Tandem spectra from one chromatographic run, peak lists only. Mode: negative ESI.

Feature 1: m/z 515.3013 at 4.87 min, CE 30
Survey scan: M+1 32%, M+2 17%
453.298 13
471.310 16
515.295 999

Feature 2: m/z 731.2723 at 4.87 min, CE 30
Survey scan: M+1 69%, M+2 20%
100.933 123
116.928 516
142.944 118
154.944 309
170.939 71
194.939 91
198.934 82
212.949 145
230.960 91
256.939 417
257.946 152
274.949 999
713.261 186
731.272 559

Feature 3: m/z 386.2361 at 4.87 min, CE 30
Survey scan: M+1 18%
80.965 7
386.236 999

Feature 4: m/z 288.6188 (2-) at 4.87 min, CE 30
96.960 28
288.619 999
480.278 26
481.284 7

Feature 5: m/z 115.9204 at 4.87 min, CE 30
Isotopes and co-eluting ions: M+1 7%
99.926 55
115.920 999

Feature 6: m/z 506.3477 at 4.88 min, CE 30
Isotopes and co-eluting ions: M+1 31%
100.934 7
116.071 53
116.928 13
117.929 6
488.180 32
489.186 10
506.347 999

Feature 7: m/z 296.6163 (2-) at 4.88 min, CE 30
96.960 27
296.616 999
496.273 29
497.278 8

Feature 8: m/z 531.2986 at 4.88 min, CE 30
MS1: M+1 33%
59.030 5
59.034 42
531.297 999

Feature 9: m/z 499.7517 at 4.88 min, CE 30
297.118 999

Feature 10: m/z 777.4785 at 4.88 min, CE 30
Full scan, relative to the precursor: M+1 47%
85.029 44
113.024 58
297.118 92
353.194 26
371.206 999
372.210 47
601.338 29

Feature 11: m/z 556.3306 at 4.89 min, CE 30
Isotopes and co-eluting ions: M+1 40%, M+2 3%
96.960 6
464.202 9
465.192 5
476.303 6
510.201 8
556.329 999

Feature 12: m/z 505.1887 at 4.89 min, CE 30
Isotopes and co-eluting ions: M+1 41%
80.965 6
87.009 6
96.960 8
100.933 37
116.928 66
443.189 10
443.317 6
461.197 7
461.325 7
469.169 21
487.179 139
488.185 9
505.189 999

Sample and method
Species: Mus musculus
Instrument: Thermo Orbitrap Exploris 120
Strain: C57BL/6J
Treatment: sodium fluoride (gavage)
Dose: 24 mg/kg
Material: ileal contents
Time: 8 weeks
Extract: 80% methanol-water
Project: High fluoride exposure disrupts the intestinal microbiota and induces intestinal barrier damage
